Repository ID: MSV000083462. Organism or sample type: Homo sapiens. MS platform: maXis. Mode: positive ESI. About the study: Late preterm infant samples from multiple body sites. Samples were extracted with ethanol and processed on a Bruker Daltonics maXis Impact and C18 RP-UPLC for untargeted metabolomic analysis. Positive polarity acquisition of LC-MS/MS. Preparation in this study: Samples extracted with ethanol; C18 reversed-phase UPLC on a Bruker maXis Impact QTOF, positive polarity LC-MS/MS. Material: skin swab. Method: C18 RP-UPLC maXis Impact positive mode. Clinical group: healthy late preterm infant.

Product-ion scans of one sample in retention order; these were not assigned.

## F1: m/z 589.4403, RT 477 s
peakList <- data.frame(mzs = c(411.3709, 589.4386, 412.3721, 429.3765, 413.3738),
  intensities = c(100, 78, 23, 6, 3))

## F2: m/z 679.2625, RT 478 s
peakList <- data.frame(mzs = c(365.1435, 677.4927, 337.1105, 366.1464, 338.1138, 367.1494),
  intensities = c(100, 75, 62, 29, 7, 3))

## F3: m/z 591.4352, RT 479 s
peakList <- data.frame(mzs = c(411.3695, 589.4379, 412.3744, 413.3745, 591.4410, 429.3820, 430.3842),
  intensities = c(100, 55, 31, 5, 5, 4, 2))

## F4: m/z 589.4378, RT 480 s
peakList <- data.frame(mzs = c(589.4394, 411.3685, 412.3716, 429.3795, 587.3782, 289.2578, 393.3591, 587.4413, 317.1743, 107.0869),
  intensities = c(100, 50, 15, 2, 2, 2, 1, 1, 1, 1))

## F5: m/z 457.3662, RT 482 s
peakList <- data.frame(mzs = c(455.3595, 421.3552, 437.3509, 439.3629, 422.3553, 175.1537, 438.3525, 133.1027, 215.1460, 403.3523),
  intensities = c(100, 58, 19, 18, 13, 10, 8, 8, 7, 6))

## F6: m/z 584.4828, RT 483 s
peakList <- data.frame(mzs = c(133.0883, 89.0618, 558.0261, 177.1170),
  intensities = c(100, 56, 51, 38))

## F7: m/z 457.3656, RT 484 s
peakList <- data.frame(mzs = c(455.3610, 421.3544, 439.3627, 422.3577, 437.3540, 440.3709, 133.1032, 109.1039, 423.3689, 215.1487),
  intensities = c(100, 52, 23, 19, 12, 9, 8, 8, 8, 7))

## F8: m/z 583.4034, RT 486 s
peakList <- data.frame(mzs = c(583.4039, 558.0272, 267.1626, 581.2931, 580.3886, 337.1125),
  intensities = c(100, 11, 5, 5, 4, 4))

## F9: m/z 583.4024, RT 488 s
peakList <- data.frame(mzs = c(583.4020, 558.0241, 580.3966, 483.3882, 580.3618, 177.1145, 581.4036, 581.3409),
  intensities = c(100, 6, 4, 3, 3, 3, 3, 2))

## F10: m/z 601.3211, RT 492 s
peakList <- data.frame(mzs = c(601.3215, 315.1021, 259.0373, 545.2576, 527.2462, 179.0714, 471.1834, 499.2522, 316.1068, 501.2666),
  intensities = c(100, 35, 16, 15, 14, 13, 10, 9, 4, 4))

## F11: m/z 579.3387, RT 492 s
peakList <- data.frame(mzs = c(262.9992, 180.9924, 235.0037, 244.9880, 319.0627, 199.0034, 219.0092, 216.9934, 237.0579, 264.0030),
  intensities = c(100, 42, 32, 21, 14, 11, 10, 9, 9, 7))

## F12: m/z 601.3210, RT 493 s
peakList <- data.frame(mzs = c(601.3205, 315.1020, 259.0378, 527.2469, 545.2571, 499.2531, 179.0708, 471.1832, 316.1051, 528.2503),
  intensities = c(100, 38, 18, 18, 17, 12, 11, 11, 5, 5))

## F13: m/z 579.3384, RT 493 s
peakList <- data.frame(mzs = c(262.9994, 180.9924, 235.0038, 244.9878, 319.0632, 219.0084, 237.0553, 199.0027, 216.9935, 152.9971),
  intensities = c(100, 44, 34, 17, 15, 9, 9, 9, 8, 8))

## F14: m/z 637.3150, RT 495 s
peakList <- data.frame(mzs = c(581.2526, 637.3165, 582.2545, 393.0941, 525.1885, 337.0287, 526.1912, 583.2607, 394.0937, 147.1187),
  intensities = c(100, 47, 38, 35, 34, 26, 12, 6, 6, 5))

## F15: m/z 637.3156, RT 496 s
peakList <- data.frame(mzs = c(581.2523, 393.0928, 637.3156, 525.1896, 582.2552, 337.0289, 526.1912, 147.1189, 394.0961, 583.2596),
  intensities = c(100, 38, 34, 33, 32, 24, 8, 8, 7, 6))

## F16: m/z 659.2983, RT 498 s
peakList <- data.frame(mzs = c(659.2970, 657.4620, 582.2526, 656.4586, 136.0677),
  intensities = c(100, 16, 2, 2, 2))

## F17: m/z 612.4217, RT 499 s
peakList <- data.frame(mzs = c(612.4233, 609.3499, 609.4309, 315.1035, 283.2678, 609.9091, 393.3663, 337.1109, 269.1311, 610.4277),
  intensities = c(100, 5, 5, 4, 4, 4, 3, 3, 2, 2))

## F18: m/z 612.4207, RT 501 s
peakList <- data.frame(mzs = c(612.4235, 283.2684, 609.4188, 315.0972, 609.3723, 269.1388, 317.1706, 337.1130),
  intensities = c(100, 6, 4, 3, 2, 2, 2, 2))

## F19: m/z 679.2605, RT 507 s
peakList <- data.frame(mzs = c(365.1407, 337.1094, 366.1441, 338.1155, 309.2861, 677.4738, 677.4338, 367.1523),
  intensities = c(100, 47, 20, 10, 6, 3, 3, 3))

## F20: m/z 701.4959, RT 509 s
peakList <- data.frame(mzs = c(701.4893, 365.1414, 659.3074, 699.5048, 699.4465),
  intensities = c(100, 6, 5, 5, 3))

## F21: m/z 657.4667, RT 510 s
peakList <- data.frame(mzs = c(657.4654, 338.1195, 339.1129, 337.1094, 654.4359),
  intensities = c(100, 6, 4, 4, 3))

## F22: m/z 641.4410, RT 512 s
peakList <- data.frame(mzs = c(641.4437, 325.2008, 337.1096, 639.4407, 338.1148),
  intensities = c(100, 6, 5, 3, 2))

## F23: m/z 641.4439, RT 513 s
peakList <- data.frame(mzs = c(641.4438, 337.1089, 325.2044, 305.1608, 639.4337, 186.1264),
  intensities = c(100, 6, 5, 3, 2, 2))

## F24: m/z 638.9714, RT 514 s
peakList <- data.frame(mzs = c(337.1103, 325.2060, 637.4413, 581.2482, 175.1363, 310.2846, 331.2113, 637.3952, 505.3476),
  intensities = c(100, 65, 58, 36, 35, 32, 31, 29, 29))

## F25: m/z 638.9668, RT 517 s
peakList <- data.frame(mzs = c(337.1073, 325.2051, 637.4355, 117.0938, 635.4131, 326.2028, 505.3363, 635.4725),
  intensities = c(100, 89, 75, 72, 56, 56, 51, 46))

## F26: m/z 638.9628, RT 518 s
peakList <- data.frame(mzs = c(637.4299, 337.1089, 325.2032, 636.4486, 338.1166),
  intensities = c(100, 79, 75, 53, 48))

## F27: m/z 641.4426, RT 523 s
peakList <- data.frame(mzs = c(641.4453, 337.1085, 305.1638, 639.4716, 639.3859, 365.1438),
  intensities = c(100, 14, 7, 7, 6, 5))

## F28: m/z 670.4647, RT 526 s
peakList <- data.frame(mzs = c(670.4640, 667.4178, 667.5244, 668.4228, 668.4818, 117.0922, 337.1060, 447.3034, 365.1417),
  intensities = c(100, 3, 3, 2, 1, 1, 1, 1, 1))

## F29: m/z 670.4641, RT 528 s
peakList <- data.frame(mzs = c(670.4634, 407.2162, 667.4191, 668.5337, 447.2974, 175.1358, 621.4210, 667.5337, 668.4067, 505.3422),
  intensities = c(100, 2, 2, 1, 1, 1, 1, 1, 1, 1))

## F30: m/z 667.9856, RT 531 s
peakList <- data.frame(mzs = c(665.4994, 115.0750, 664.4681, 365.1428, 186.1292, 621.4182),
  intensities = c(100, 55, 51, 49, 46, 45))
